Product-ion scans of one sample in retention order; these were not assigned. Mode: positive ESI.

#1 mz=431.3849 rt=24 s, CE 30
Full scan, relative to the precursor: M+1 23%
strong (>30%): 60.0472 81.0700 83.0856 95.0856 97.1007 163.1479 228.1971 275.1615

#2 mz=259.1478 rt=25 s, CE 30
strong (>30%): 77.7240 199.8888

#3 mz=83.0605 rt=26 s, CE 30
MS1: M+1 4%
strong (>30%): 83.0605
weak (<5%): 56.0498

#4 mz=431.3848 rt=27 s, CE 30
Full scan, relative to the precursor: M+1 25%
strong (>30%): 58.0190 81.0700 83.0856 95.0858 107.0856 175.1484 228.1971 409.2987

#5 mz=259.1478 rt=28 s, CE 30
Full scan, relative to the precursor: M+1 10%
strong (>30%): 82.7742 109.3148 111.9796 136.6007 141.9634 201.6575

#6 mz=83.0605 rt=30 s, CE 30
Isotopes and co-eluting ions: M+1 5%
strong (>30%): 83.0605
weak (<5%): 56.0498

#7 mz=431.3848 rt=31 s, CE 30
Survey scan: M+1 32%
strong (>30%): 67.0542 79.0043 81.0701 83.0857 95.0859 131.0854 228.1966

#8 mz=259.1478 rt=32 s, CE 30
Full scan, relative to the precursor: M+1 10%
strong (>30%): 73.3896 81.5172 91.8417 175.5630 199.9000 233.2602 254.9183

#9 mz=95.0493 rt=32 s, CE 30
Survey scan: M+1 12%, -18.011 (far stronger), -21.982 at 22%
strong (>30%): 67.0545 95.0494

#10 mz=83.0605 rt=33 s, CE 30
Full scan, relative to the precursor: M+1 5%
strong (>30%): 83.0605
weak (<5%): 56.0498

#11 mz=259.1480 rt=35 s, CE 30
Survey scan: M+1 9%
strong (>30%): 54.7841 61.4605 61.7359 73.6666 147.1113 200.9799

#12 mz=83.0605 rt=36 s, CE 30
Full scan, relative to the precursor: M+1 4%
strong (>30%): 83.0605
weak (<5%): 56.0498

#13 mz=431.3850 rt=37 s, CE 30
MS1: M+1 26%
strong (>30%): 81.0703 83.0856 95.0858 109.1024 173.1326 175.1493 228.1963
medium (5-30%): 51.9045 117.0699 131.0851 170.0590 204.2007

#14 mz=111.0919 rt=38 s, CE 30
strong (>30%): 111.0918
medium (5-30%): 70.0653

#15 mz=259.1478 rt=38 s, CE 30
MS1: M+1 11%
strong (>30%): 52.4237 70.5277 147.8992 191.4041 199.6231 200.9893

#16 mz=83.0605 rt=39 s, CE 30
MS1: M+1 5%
strong (>30%): 83.0605
weak (<5%): 56.0498

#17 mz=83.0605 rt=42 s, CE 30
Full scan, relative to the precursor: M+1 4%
strong (>30%): 83.0605
weak (<5%): 56.0499

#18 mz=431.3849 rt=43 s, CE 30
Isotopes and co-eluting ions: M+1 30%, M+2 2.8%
strong (>30%): 81.0700 83.0858 95.0858 107.0861 135.9227 173.1325 175.1497 219.9846 228.1957 304.1742 395.4788

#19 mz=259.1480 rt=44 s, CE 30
strong (>30%): 199.9001
medium (5-30%): 90.1994 114.9126 135.4999

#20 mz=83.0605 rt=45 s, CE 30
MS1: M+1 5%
strong (>30%): 83.0605
weak (<5%): 56.0499

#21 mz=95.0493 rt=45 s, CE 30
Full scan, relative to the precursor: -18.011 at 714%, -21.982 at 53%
strong (>30%): 95.0497
medium (5-30%): 67.0545

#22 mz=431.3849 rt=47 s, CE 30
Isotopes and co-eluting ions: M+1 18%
strong (>30%): 81.0696 95.0860 163.1487 228.1961 232.9963
medium (5-30%): 67.0545 83.0856 124.1277

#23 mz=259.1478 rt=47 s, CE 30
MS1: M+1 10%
strong (>30%): 51.2992 139.1528 156.9790 182.7607 237.9952

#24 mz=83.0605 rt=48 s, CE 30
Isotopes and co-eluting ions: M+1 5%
strong (>30%): 83.0605
weak (<5%): 56.0499

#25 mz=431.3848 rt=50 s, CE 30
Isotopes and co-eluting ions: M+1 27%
strong (>30%): 81.0701 83.0859 95.0857
medium (5-30%): 55.9087 308.8333 368.4309

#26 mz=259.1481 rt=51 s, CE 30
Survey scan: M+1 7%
strong (>30%): 55.4866 75.2273 80.4494 83.3928 85.2283 231.9543

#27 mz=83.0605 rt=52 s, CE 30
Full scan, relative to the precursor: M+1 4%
strong (>30%): 83.0605
weak (<5%): 56.0498

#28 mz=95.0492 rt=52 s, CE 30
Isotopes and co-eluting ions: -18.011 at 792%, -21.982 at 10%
strong (>30%): 95.0491
medium (5-30%): 67.0543

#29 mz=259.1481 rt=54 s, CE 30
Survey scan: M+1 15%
strong (>30%): 61.9032 179.0710 199.9073 243.7790

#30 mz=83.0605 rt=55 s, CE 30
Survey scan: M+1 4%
strong (>30%): 83.0605
weak (<5%): 56.0498

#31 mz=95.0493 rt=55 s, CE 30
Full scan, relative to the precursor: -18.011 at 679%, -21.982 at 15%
strong (>30%): 67.0545 95.0492

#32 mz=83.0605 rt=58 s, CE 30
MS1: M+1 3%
strong (>30%): 83.0605
weak (<5%): 56.0498

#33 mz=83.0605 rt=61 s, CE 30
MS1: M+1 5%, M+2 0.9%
strong (>30%): 83.0605
weak (<5%): 56.0498

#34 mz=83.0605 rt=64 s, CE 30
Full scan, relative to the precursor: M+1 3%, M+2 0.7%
strong (>30%): 83.0605
weak (<5%): 56.0499

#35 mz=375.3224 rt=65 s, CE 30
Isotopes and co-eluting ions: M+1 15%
strong (>30%): 58.4421 60.5784 79.4414 111.0800 189.2985 201.7813 242.9520

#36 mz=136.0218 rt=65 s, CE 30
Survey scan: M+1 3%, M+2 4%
strong (>30%): 136.0218
weak (<5%): 109.0108

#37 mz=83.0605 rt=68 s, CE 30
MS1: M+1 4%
strong (>30%): 83.0605
weak (<5%): 56.0499

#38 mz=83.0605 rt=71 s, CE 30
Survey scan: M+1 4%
strong (>30%): 83.0605
weak (<5%): 56.0499

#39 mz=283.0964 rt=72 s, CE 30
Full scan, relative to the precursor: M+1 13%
strong (>30%): 89.0598 241.0977 255.1138
medium (5-30%): 133.0871

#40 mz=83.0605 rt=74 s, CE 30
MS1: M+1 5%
strong (>30%): 83.0605
weak (<5%): 56.0499

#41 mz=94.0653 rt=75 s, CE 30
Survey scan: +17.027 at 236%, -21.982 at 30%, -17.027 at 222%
strong (>30%): 94.0653
weak (<5%): 67.0545

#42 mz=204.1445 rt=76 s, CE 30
strong (>30%): 204.1446
medium (5-30%): 144.1041
weak (<5%): 51.0339 51.0370 116.1088

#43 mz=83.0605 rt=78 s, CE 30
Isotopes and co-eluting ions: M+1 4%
strong (>30%): 83.0605
weak (<5%): 56.0499

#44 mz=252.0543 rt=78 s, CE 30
strong (>30%): 74.9705 139.8684

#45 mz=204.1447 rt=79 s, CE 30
strong (>30%): 204.1446
medium (5-30%): 144.1041
weak (<5%): 156.8275 166.8193 169.0840

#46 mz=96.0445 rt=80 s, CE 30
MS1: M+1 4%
strong (>30%): 96.0445
weak (<5%): 68.0497

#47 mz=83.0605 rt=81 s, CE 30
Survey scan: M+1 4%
strong (>30%): 83.0605
weak (<5%): 56.0499

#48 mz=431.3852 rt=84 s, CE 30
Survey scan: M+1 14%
strong (>30%): 76.0279 81.0699 83.0855 95.0859 132.8728

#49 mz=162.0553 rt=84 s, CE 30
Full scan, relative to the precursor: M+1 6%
strong (>30%): 162.0552
weak (<5%): 162.0884 162.1282

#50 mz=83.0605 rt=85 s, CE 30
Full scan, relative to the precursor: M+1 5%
strong (>30%): 83.0605
weak (<5%): 56.0499

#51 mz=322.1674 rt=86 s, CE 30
strong (>30%): 51.4576 56.3911 68.0300 72.3967 75.3458 88.3659 88.4666 90.0118 94.3202 110.1814 118.4501 290.4327

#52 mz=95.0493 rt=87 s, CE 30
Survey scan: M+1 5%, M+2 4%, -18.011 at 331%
strong (>30%): 95.0493
medium (5-30%): 67.0545

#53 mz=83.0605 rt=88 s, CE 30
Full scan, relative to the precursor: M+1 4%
strong (>30%): 83.0605
weak (<5%): 56.0498

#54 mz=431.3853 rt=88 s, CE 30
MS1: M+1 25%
strong (>30%): 54.9477 81.0701 95.0857 157.9716 163.1481 216.2466

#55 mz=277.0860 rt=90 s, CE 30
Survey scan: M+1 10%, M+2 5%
strong (>30%): 157.0493 167.0346 259.0988

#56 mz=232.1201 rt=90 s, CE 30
strong (>30%): 152.0709
medium (5-30%): 110.0603

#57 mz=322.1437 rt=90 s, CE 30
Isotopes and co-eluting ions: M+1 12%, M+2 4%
strong (>30%): 259.1155 305.1214
medium (5-30%): 180.1010 231.0937

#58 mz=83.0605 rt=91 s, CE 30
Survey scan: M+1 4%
strong (>30%): 83.0605
weak (<5%): 56.0499

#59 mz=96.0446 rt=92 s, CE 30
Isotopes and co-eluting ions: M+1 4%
strong (>30%): 96.0445
weak (<5%): 68.0496

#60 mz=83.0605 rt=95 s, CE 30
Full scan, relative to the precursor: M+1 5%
strong (>30%): 83.0605
weak (<5%): 56.0499

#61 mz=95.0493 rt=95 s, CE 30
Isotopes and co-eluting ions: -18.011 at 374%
strong (>30%): 67.0544 95.0493

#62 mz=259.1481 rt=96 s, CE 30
strong (>30%): 51.1153 53.6718 60.6201 132.2635 200.6249 221.0090 248.0276

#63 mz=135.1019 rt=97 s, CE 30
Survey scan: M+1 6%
strong (>30%): 67.1056

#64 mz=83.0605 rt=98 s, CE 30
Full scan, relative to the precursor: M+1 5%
strong (>30%): 83.0605
weak (<5%): 56.0499

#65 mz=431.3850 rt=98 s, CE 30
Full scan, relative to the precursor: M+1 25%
strong (>30%): 81.0698 95.0857 128.9300 131.0852 163.1487 200.7872

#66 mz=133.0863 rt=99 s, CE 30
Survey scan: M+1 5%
strong (>30%): 53.3998 53.5138 57.9739 64.7261 66.5124 89.0598

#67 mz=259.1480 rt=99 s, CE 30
strong (>30%): 91.7588 102.1452 190.0456 192.6391 198.7649 198.7826

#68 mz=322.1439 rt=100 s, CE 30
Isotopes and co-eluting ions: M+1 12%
strong (>30%): 70.9271 127.0723 273.9180

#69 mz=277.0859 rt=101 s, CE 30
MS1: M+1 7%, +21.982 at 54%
strong (>30%): 197.0371 197.7641 234.0767

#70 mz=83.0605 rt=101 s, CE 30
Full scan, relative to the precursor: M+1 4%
strong (>30%): 83.0605
weak (<5%): 56.0499

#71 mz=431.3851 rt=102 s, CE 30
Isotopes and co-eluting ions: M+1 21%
strong (>30%): 62.9479 67.0545 81.0703 83.0856 95.0858 372.9229 395.1494

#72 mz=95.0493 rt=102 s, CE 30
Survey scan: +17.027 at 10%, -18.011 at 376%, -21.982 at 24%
strong (>30%): 67.0544 95.0497

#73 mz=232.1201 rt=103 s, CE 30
strong (>30%): 152.0709
medium (5-30%): 110.0602

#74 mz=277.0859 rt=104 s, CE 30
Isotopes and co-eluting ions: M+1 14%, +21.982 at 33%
strong (>30%): 197.0386
medium (5-30%): 75.0833 89.8616 91.0925

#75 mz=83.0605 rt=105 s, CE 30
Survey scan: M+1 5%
strong (>30%): 83.0605
weak (<5%): 56.0499

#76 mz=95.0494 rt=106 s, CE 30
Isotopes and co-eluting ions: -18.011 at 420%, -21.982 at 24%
strong (>30%): 95.0495
medium (5-30%): 67.0546

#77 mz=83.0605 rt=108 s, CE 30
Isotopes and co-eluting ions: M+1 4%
strong (>30%): 83.0605
weak (<5%): 56.0498

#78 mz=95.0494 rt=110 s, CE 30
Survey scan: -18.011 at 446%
strong (>30%): 67.0547 95.0494

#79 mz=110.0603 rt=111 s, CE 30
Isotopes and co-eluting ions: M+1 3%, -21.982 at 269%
strong (>30%): 110.0603
weak (<5%): 82.0653

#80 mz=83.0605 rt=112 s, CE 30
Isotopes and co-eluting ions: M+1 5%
strong (>30%): 83.0605
weak (<5%): 56.0499

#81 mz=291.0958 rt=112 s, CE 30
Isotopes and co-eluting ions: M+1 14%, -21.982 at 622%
strong (>30%): 291.0959

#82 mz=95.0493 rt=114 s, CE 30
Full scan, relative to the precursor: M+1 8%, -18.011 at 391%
strong (>30%): 67.0544 95.0494

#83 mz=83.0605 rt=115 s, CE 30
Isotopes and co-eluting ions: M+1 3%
strong (>30%): 83.0605
weak (<5%): 56.0499

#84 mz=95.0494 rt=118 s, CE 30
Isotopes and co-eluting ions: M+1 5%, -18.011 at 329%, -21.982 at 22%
strong (>30%): 95.0494
medium (5-30%): 67.0544

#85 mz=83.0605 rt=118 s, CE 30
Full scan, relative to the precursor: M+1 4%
strong (>30%): 83.0605
weak (<5%): 56.0499

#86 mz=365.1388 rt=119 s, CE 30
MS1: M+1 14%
strong (>30%): 56.0989 63.6360 161.9737 172.8522 235.5803 308.6985

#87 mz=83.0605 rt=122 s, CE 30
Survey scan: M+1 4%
strong (>30%): 83.0605
weak (<5%): 56.0499

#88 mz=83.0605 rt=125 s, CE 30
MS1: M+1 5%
strong (>30%): 83.0605
weak (<5%): 56.0498

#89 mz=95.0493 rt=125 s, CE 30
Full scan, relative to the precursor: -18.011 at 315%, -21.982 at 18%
strong (>30%): 67.0545 95.0494

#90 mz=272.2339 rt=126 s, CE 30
strong (>30%): 227.1756
medium (5-30%): 100.1121 209.1648

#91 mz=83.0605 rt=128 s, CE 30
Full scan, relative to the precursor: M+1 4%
strong (>30%): 83.0605
weak (<5%): 56.0498

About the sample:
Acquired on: Thermo Q Exactive Plus Orbitrap
This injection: method: HILIC, positive mode; run type: pooled QC; material: Jejunum
Dataset: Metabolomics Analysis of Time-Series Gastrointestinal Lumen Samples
